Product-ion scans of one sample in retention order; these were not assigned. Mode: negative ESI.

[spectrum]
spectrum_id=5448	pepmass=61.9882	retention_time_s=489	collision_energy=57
#m/z,intensità
61.988,999

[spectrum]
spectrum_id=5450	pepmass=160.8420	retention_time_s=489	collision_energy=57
#m/z,intensità
50.941,24
55.998,30
145.993,28
160.842,999

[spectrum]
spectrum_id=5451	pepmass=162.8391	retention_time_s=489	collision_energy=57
#m/z,intensità
92.996,95
105.944,36
118.992,61
162.839,999

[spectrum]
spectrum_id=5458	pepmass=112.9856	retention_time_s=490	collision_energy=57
#m/z,intensità
68.996,999

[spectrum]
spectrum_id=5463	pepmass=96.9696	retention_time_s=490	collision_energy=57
#m/z,intensità
78.959,999
96.970,118

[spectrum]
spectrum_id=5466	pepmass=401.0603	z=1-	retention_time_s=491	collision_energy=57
#m/z,intensità
78.959,545
96.009,999
97.855,319
128.036,597
193.207,311
285.074,914
303.086,556

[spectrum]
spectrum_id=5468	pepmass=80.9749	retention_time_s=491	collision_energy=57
#m/z,intensità
51.987,999
54.046,747
60.999,916
66.998,814
73.940,791

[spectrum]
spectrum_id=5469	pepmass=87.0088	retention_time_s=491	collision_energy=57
#m/z,intensità
62.599,567
87.008,999

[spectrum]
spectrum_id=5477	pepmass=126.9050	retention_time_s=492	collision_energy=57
#m/z,intensità
126.877,13
126.905,999
126.928,19

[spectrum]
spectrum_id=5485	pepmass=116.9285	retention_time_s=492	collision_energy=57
#m/z,intensità
73.029,104
97.442,31
99.926,735
116.928,999

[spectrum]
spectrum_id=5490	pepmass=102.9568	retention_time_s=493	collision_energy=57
#m/z,intensità
50.749,999
74.231,900
89.969,941

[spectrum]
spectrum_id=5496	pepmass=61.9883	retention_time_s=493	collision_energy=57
#m/z,intensità
61.988,999

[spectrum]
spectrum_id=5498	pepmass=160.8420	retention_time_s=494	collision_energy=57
#m/z,intensità
87.200,53
118.457,60
138.551,60
139.475,49
147.262,46
160.842,999

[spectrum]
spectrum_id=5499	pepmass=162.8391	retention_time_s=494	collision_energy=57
#m/z,intensità
92.995,105
99.954,68
104.925,65
118.992,151
120.115,64
142.993,68
162.839,999

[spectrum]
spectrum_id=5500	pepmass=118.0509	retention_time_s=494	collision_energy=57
#m/z,intensità
72.009,620
74.025,999
91.084,73
100.926,143
118.051,183

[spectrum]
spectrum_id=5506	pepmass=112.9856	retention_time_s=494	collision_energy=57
#m/z,intensità
68.996,999
112.986,33

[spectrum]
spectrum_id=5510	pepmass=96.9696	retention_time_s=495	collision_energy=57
#m/z,intensità
78.959,999
96.970,123

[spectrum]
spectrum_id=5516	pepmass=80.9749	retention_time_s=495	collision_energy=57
#m/z,intensità
52.033,855
52.071,987
53.974,896
55.027,999
58.023,960
58.088,865
65.000,937
76.882,971

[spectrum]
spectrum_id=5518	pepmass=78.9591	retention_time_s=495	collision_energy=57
#m/z,intensità
78.959,999

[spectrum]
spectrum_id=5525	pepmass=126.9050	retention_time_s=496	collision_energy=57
#m/z,intensità
52.977,9
126.905,999

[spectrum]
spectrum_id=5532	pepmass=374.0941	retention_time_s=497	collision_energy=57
#m/z,intensità
61.988,999
127.838,31

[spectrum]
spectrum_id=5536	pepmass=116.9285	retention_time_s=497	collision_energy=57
#m/z,intensità
73.029,100
99.926,728
116.928,999

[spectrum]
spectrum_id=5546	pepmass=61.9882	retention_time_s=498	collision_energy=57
#m/z,intensità
61.988,999

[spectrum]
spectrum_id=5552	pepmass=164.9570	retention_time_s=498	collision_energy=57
#m/z,intensità
58.930,46
75.009,115
78.959,919
96.970,999

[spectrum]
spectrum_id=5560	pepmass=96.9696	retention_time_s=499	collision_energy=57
#m/z,intensità
78.959,999
96.970,122

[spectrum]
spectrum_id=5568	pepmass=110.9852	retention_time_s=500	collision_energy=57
#m/z,intensità
78.959,999

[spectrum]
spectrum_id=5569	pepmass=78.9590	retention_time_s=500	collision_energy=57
#m/z,intensità
78.959,999

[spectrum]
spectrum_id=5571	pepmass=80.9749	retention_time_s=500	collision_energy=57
#m/z,intensità
53.762,865
60.503,832
68.761,999
72.763,822
77.833,824

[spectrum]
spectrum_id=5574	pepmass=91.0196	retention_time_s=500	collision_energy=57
#m/z,intensità
53.640,999

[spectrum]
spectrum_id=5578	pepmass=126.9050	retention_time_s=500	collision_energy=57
#m/z,intensità
126.877,17
126.905,999
126.928,18

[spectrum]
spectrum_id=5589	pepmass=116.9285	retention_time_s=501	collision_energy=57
#m/z,intensità
73.029,103
79.983,27
99.926,680
100.926,28
116.928,999

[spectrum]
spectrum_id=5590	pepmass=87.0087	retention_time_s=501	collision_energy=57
#m/z,intensità
87.008,999
87.022,925

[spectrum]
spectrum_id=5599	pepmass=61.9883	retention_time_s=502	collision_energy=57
#m/z,intensità
61.988,999

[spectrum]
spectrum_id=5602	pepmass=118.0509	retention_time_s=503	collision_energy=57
#m/z,intensità
72.009,608
74.025,999
100.926,771
118.050,217

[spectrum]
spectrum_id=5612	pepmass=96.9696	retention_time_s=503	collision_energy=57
#m/z,intensità
78.959,999
96.970,127

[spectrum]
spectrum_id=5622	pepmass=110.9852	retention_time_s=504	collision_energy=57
#m/z,intensità
78.959,999

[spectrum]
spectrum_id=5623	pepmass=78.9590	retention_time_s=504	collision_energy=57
#m/z,intensità
62.964,10
78.959,999

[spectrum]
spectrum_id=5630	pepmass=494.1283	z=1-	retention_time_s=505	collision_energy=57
#m/z,intensità
78.959,999
110.985,695
179.056,99
263.076,31
494.125,46

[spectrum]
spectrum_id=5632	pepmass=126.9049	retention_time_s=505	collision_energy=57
#m/z,intensità
126.876,12
126.905,999
126.929,18

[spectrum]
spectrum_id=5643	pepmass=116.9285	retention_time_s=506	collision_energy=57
#m/z,intensità
73.029,100
99.926,669
105.856,34
116.928,999

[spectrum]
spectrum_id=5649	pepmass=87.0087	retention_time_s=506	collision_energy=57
#m/z,intensità
59.181,812
87.008,999

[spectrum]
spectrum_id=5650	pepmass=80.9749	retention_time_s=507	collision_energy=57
#m/z,intensità
54.545,499
60.814,494
63.421,543
78.959,999
80.975,700

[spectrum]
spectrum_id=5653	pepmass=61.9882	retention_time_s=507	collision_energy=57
#m/z,intensità
61.988,999

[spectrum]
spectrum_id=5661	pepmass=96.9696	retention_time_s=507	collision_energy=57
#m/z,intensità
78.959,999
96.970,113

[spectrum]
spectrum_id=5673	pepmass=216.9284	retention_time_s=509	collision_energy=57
#m/z,intensità
78.959,999
96.970,738
173.076,38
198.918,92

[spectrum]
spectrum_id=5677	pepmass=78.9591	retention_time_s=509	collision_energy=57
#m/z,intensità
78.959,999

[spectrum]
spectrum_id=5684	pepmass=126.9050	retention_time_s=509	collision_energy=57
#m/z,intensità
104.919,9
126.905,999

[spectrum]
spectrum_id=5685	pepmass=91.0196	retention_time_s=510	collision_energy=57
#m/z,intensità
62.651,734
72.318,728
83.996,999

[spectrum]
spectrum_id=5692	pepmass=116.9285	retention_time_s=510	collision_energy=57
#m/z,intensità
54.837,24
59.096,21
73.029,102
99.926,687
116.928,999

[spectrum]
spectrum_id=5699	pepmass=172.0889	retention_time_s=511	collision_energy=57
#m/z,intensità
61.982,194
63.962,999
64.916,76
73.015,194
77.976,705
79.958,790
104.065,536
105.071,100
154.046,158
172.089,979

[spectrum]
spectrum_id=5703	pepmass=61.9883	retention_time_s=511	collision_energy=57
#m/z,intensità
61.988,999

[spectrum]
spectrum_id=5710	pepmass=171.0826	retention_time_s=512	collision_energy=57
#m/z,intensità
61.982,153
63.962,850
65.043,98
77.977,671
79.957,999
103.060,221
104.065,374
114.056,330
126.881,103
148.172,109
171.082,499

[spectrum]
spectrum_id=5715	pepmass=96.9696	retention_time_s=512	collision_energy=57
#m/z,intensità
78.959,999
96.970,125

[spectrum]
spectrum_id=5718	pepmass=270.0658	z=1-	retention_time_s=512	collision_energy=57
#m/z,intensità
78.959,888
96.970,999
104.371,31
133.549,34
219.433,55

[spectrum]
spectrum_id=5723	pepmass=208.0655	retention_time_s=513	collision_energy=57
#m/z,intensità
60.913,393
83.775,393
96.504,394
172.088,999

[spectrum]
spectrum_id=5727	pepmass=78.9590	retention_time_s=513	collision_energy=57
#m/z,intensità
78.959,999

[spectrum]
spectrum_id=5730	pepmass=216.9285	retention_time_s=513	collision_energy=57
#m/z,intensità
78.959,999
96.970,805
198.917,89

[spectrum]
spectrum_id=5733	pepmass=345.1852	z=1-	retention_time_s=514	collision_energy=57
#m/z,intensità
58.970,89
75.970,108
96.097,92
131.077,147
150.093,999
172.089,570
220.923,156
226.117,95

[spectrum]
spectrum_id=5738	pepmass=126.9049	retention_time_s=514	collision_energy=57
#m/z,intensità
65.341,10
123.779,10
126.905,999

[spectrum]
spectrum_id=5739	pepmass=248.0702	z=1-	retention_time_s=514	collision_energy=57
#m/z,intensità
78.959,851
96.970,999
150.093,35

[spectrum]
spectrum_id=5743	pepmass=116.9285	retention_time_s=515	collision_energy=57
#m/z,intensità
73.029,101
74.976,31
99.926,767
116.928,999

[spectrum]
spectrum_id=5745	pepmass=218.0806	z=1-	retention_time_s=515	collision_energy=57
#m/z,intensità
130.070,30
131.077,82
132.083,35
150.093,999

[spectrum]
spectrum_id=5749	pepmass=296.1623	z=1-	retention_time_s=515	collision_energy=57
#m/z,intensità
105.092,169
145.062,999
150.093,811
218.898,355

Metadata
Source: Homo sapiens
Instrument: Thermo Q Exactive HF hybrid Orbitrap
Time: 4 days
Material: A549 cells
Strain: A549
Treatment: mock infection (DMEM only)
Sample: genotype: Human
Data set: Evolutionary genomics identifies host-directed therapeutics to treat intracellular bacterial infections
